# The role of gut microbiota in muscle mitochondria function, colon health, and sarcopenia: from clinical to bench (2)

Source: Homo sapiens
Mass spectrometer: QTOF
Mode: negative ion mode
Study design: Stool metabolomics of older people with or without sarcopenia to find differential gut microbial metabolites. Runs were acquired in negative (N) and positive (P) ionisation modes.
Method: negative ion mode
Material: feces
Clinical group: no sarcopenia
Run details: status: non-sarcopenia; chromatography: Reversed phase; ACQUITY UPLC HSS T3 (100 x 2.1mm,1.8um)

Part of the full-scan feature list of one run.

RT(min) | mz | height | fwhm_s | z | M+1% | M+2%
3.33 | 380.157 | 1.5e3 | 3 | - | - | -
3.33 | 416.133 | 8.8e2 | 2 | - | - | -
3.33 | 443.153 | 8.2e2 | 2 | - | - | -
3.33 | 391.952 | 5.4e2 | 2 | - | - | -
3.33 | 349.940 | 4.4e2 | 2 | - | - | -
3.33 | 184.883 | 4.1e2 | 26 | - | - | -
3.33 | 705.232 | 3.8e2 | 2 | - | - | -
3.33 | 137.024 | 2.9e2 | 3 | - | - | -
3.34 | 163.076 | 6.7e2 | 2 | - | - | -
3.34 | 227.129 | 6.7e2 | 3 | - | - | -
3.34 | 150.055 | 4.6e2 | 3 | - | - | -
3.34 | 514.891 | 3.3e2 | 11 | - | - | -
3.35 | 252.051 | 1.3e3 | 3 | - | - | -
3.35 | 108.047 | 9.7e2 | 2 | - | - | -
3.35 | 159.066 | 8.7e2 | 3 | - | - | -
3.35 | 436.219 | 6.0e2 | 3 | - | - | -
3.35 | 121.029 | 9.9e2 | 4 | - | - | -
3.35 | 151.040 | 5.5e2 | 3 | - | - | -
3.36 | 311.881 | 1.5e3 | 3 | - | - | -
3.36 | 313.878 | 1.3e3 | 3 | - | - | -
3.36 | 139.040 | 8.9e2 | 3 | - | - | -
3.36 | 391.136 | 7.7e2 | 2 | - | - | -
3.36 | 93.035 | 6.3e2 | 3 | - | - | -
3.36 | 357.214 | 6.0e2 | 4 | - | - | -
3.36 | 315.875 | 6.0e2 | 2 | - | - | -
3.36 | 253.108 | 5.7e2 | 4 | - | - | -
3.37 | 152.036 | 7.1e2 | 3 | - | - | -
3.37 | 277.155 | 5.2e2 | 4 | - | - | -
3.37 | 399.116 | 5.0e2 | 2 | - | - | -
3.39 | 221.045 | 6.1e2 | 3 | - | - | -
3.39 | 97.960 | 3.5e2 | 11 | - | - | -
3.40 | 203.129 | 1.6e3 | 5 | - | - | -
3.40 | 299.150 | 1.3e3 | 2 | - | - | -
3.40 | 283.118 | 3.0e2 | 2 | - | - | -
3.40 | 217.860 | 2.9e2 | 3 | - | - | -
3.40 | 172.098 | 1.3e3 | 2 | - | - | -
3.40 | 362.145 | 3.7e2 | 2 | - | - | -
3.40 | 115.041 | 3.7e2 | 3 | - | - | -
3.40 | 1036.992 | 2.8e2 | 18 | - | - | -
3.41 | 585.324 | 9.7e2 | 3 | 1 | 30 | -
3.42 | 372.213 | 7.7e2 | 3 | - | - | -
3.42 | 698.334 | 5.7e2 | 3 | - | - | -
3.42 | 181.839 | 3.4e2 | 5 | - | - | -
3.42 | 367.149 | 2.6e2 | 2 | - | - | -
3.43 | 289.071 | 1.2e3 | 4 | - | - | -
3.44 | 245.895 | 4.2e2 | 31 | - | - | -
3.45 | 553.236 | 9.8e2 | 3 | - | - | -
3.45 | 195.933 | 5.7e2 | 63 | - | - | -
3.45 | 85.066 | 4.9e2 | 7 | - | - | -
3.45 | 173.082 | 3.7e2 | 9 | - | - | -
3.45 | 254.948 | 3.3e2 | 6 | - | - | -
3.45 | 230.140 | 6.9e2 | 2 | - | - | -
3.45 | 471.163 | 3.3e2 | 3 | - | - | -
3.45 | 201.025 | 3.1e2 | 7 | - | - | -
3.47 | 313.084 | 9.6e2 | 3 | - | - | -
3.47 | 363.118 | 5.1e2 | 3 | - | - | -
3.47 | 166.865 | 4.4e2 | 16 | - | - | -
3.47 | 565.227 | 3.4e2 | 2 | - | - | -
3.48 | 627.173 | 1.3e3 | 3 | 1 | 33 | -
3.49 | 247.118 | 6.9e2 | 3 | - | - | -
3.49 | 182.083 | 6.3e2 | 3 | - | - | -
3.49 | 206.082 | 4.0e2 | 3 | - | - | -
3.49 | 232.975 | 2.8e2 | 6 | - | - | -
3.50 | 203.832 | 5.0e2 | 100 | - | - | -
3.50 | 640.364 | 4.4e2 | 3 | - | - | -
3.50 | 507.222 | 1.5e3 | 3 | 1 | 24 | -
3.50 | 544.243 | 8.2e2 | 3 | - | - | -
3.50 | 244.064 | 6.4e2 | 4 | - | - | -
3.51 | 232.059 | 7.3e2 | 7 | - | - | -
3.52 | 222.830 | 7.8e2 | 39 | - | - | -
3.52 | 288.019 | 5.7e2 | 3 | - | - | -
3.52 | 193.815 | 5.6e2 | 42 | - | - | -
3.52 | 243.124 | 5.4e2 | 4 | - | - | -
3.52 | 371.218 | 5.3e2 | 2 | - | - | -
3.53 | 310.000 | 1.5e3 | 3 | - | - | -
3.53 | 116.051 | 1.4e3 | 3 | - | - | -
3.53 | 172.040 | 1.3e3 | 3 | - | - | -
3.53 | 118.067 | 1.1e3 | 3 | - | - | -
3.53 | 403.090 | 1.1e3 | 2 | - | - | -
3.53 | 275.028 | 1.1e3 | 3 | - | - | -
3.53 | 248.009 | 1.1e3 | 3 | - | - | -
3.53 | 314.915 | 7.9e2 | 3 | - | - | -
3.53 | 354.886 | 6.6e2 | 2 | - | - | -
3.53 | 290.994 | 6.4e2 | 3 | - | - | -
3.53 | 272.053 | 5.5e2 | 3 | - | - | -
3.53 | 316.913 | 4.6e2 | 2 | - | - | -
3.53 | 129.056 | 3.9e2 | 3 | - | - | -
3.53 | 326.970 | 3.7e2 | 2 | - | - | -
3.54 | 239.092 | 1.1e3 | 3 | - | - | -
3.54 | 250.109 | 7.6e2 | 3 | - | - | -
3.54 | 171.066 | 4.9e2 | 7 | - | - | -
3.54 | 332.957 | 4.7e2 | 2 | - | - | -
3.54 | 358.197 | 3.3e2 | 5 | - | - | -
3.54 | 385.986 | 3.0e2 | 3 | - | - | -
3.54 | 363.940 | 2.9e2 | 3 | - | - | -
3.55 | 385.953 | 4.0e2 | 3 | - | - | -
3.55 | 263.975 | 3.5e2 | 2 | - | - | -
3.55 | 349.977 | 5.4e2 | 3 | - | - | -
3.55 | 175.098 | 4.9e2 | 3 | - | - | -
3.55 | 393.892 | 4.5e2 | 11 | - | - | -
3.55 | 257.138 | 2.3e2 | 4 | - | - | -
3.56 | 201.802 | 9.8e2 | 168 | - | - | -
3.56 | 478.182 | 8.1e2 | 3 | - | - | -
3.56 | 127.077 | 5.0e2 | 10 | - | - | -
3.57 | 321.146 | 1.1e3 | 4 | - | - | -
3.57 | 476.166 | 7.0e2 | 4 | - | - | -
3.57 | 413.171 | 6.9e2 | 3 | - | - | -
3.57 | 381.115 | 5.0e2 | 2 | - | - | -
3.58 | 321.905 | 9.8e2 | 4 | - | - | -
3.58 | 319.908 | 7.2e2 | 3 | - | - | -
3.58 | 323.902 | 6.3e2 | 6 | - | - | -
3.58 | 474.150 | 5.2e2 | 2 | - | - | -
3.58 | 283.931 | 5.1e2 | 3 | - | - | -
3.58 | 379.103 | 4.1e2 | 2 | - | - | -
3.58 | 141.056 | 3.5e2 | 2 | - | - | -
3.58 | 449.146 | 3.0e2 | 3 | - | - | -
3.59 | 285.928 | 1.1e3 | 12 | - | - | -
3.59 | 181.050 | 4.6e2 | 2 | - | - | -
3.59 | 645.332 | 4.2e2 | 2 | - | - | -
3.59 | 217.851 | 3.5e2 | 15 | - | - | -
3.60 | 287.925 | 7.1e2 | 16 | - | - | -
3.60 | 241.108 | 1.3e3 | 3 | - | - | -
3.60 | 271.949 | 4.1e2 | 25 | - | - | -
3.60 | 245.896 | 3.6e2 | 5 | - | - | -
3.61 | 269.951 | 7.8e2 | 14 | - | - | -
3.62 | 99.082 | 6.5e2 | 30 | - | - | -
3.62 | 201.025 | 2.9e2 | 4 | - | - | -
3.63 | 361.139 | 9.0e2 | 3 | - | - | -
3.63 | 489.212 | 8.5e2 | 5 | - | - | -
3.63 | 241.144 | 5.6e2 | 2 | - | - | -
3.63 | 254.949 | 3.3e2 | 3 | - | - | -
3.63 | 983.990 | 3.3e2 | 13 | - | - | -
3.63 | 159.102 | 3.0e2 | 6 | - | - | -
3.64 | 121.029 | 9.2e2 | 3 | - | - | -
3.64 | 217.108 | 6.4e2 | 4 | - | - | -
3.64 | 199.097 | 5.2e2 | 61 | - | - | -
3.64 | 89.007 | 3.1e2 | 6 | - | - | -
3.65 | 396.093 | 1.6e3 | 3 | 1 | 22 | -
3.65 | 369.074 | 7.8e2 | 3 | - | - | -
3.65 | 431.064 | 5.6e2 | 2 | - | - | -
3.65 | 335.925 | 5.5e2 | 2 | - | - | -
3.65 | 377.105 | 5.2e2 | 4 | - | - | -
3.65 | 440.102 | 3.0e2 | 2 | - | - | -
3.65 | 163.076 | 1.5e3 | 3 | - | - | -
3.65 | 205.051 | 1.4e3 | 3 | - | - | -
3.65 | 243.042 | 7.9e2 | 3 | - | - | -
3.65 | 109.030 | 5.3e2 | 3 | - | - | -
3.65 | 319.082 | 5.1e2 | 3 | - | - | -
3.65 | 161.062 | 5.1e2 | 5 | - | - | -
3.65 | 493.936 | 4.2e2 | 2 | - | - | -
3.65 | 122.037 | 4.0e2 | 2 | - | - | -
3.65 | 329.935 | 3.2e2 | 2 | - | - | -
3.66 | 331.082 | 1.5e3 | 3 | 1 | 20 | -
3.66 | 153.019 | 9.2e2 | 3 | - | - | -
3.66 | 243.123 | 5.8e2 | 6 | - | - | -
3.66 | 135.045 | 5.8e2 | 4 | - | - | -
3.66 | 371.901 | 5.7e2 | 3 | - | - | -
3.66 | 119.037 | 5.5e2 | 21 | - | - | -
3.66 | 107.051 | 4.4e2 | 2 | - | - | -
3.66 | 382.078 | 2.6e2 | 2 | - | - | -
3.67 | 384.140 | 1.4e3 | 3 | - | - | -
3.67 | 277.155 | 8.9e2 | 3 | - | - | -
3.67 | 136.077 | 8.5e2 | 3 | - | - | -
3.67 | 419.112 | 7.7e2 | 3 | - | - | -
3.67 | 250.033 | 7.1e2 | 3 | - | - | -
3.67 | 359.119 | 6.6e2 | 3 | - | - | -
3.67 | 303.135 | 6.3e2 | 3 | - | - | -
3.67 | 93.035 | 5.9e2 | 3 | - | - | -
3.67 | 223.014 | 5.6e2 | 3 | - | - | -
3.67 | 285.004 | 5.1e2 | 3 | - | - | -
3.67 | 387.905 | 4.4e2 | 2 | - | - | -
3.68 | 210.041 | 1.4e3 | 3 | - | - | -
3.68 | 329.890 | 1.0e3 | 3 | - | - | -
3.68 | 385.908 | 6.6e2 | 3 | - | - | -
3.68 | 349.941 | 5.7e2 | 3 | - | - | -
3.68 | 323.043 | 4.2e2 | 2 | - | - | -
3.68 | 309.928 | 3.2e2 | 2 | - | - | -
3.68 | 423.166 | 3.2e2 | 3 | - | - | -
3.69 | 247.059 | 7.0e2 | 3 | - | - | -
3.69 | 307.930 | 5.2e2 | 3 | - | - | -
3.69 | 131.071 | 4.4e2 | 6 | - | - | -
3.69 | 171.066 | 3.1e2 | 4 | - | - | -
3.70 | 181.086 | 4.3e2 | 3 | - | - | -
3.70 | 363.941 | 2.7e2 | 4 | - | - | -
3.72 | 243.898 | 6.0e2 | 13 | - | - | -
3.73 | 159.066 | 1.2e3 | 3 | - | - | -
3.73 | 283.154 | 4.1e2 | 3 | - | - | -
3.74 | 115.077 | 4.1e2 | 2 | - | - | -
3.74 | 203.886 | 4.1e2 | 12 | - | - | -
3.74 | 426.187 | 4.0e2 | 2 | - | - | -
3.74 | 335.154 | 3.6e2 | 2 | - | - | -
3.74 | 268.954 | 3.0e2 | 5 | - | - | -
3.75 | 504.221 | 9.1e2 | 2 | - | - | -
3.75 | 223.843 | 7.1e2 | 12 | - | - | -
3.75 | 531.240 | 6.6e2 | 2 | - | - | -
3.75 | 566.211 | 4.6e2 | 2 | - | - | -
3.75 | 194.956 | 2.6e2 | 3 | - | - | -
3.76 | 206.082 | 5.8e2 | 2 | - | - | -
3.76 | 261.134 | 5.0e2 | 6 | - | - | -
3.76 | 233.085 | 4.4e2 | 3 | - | - | -
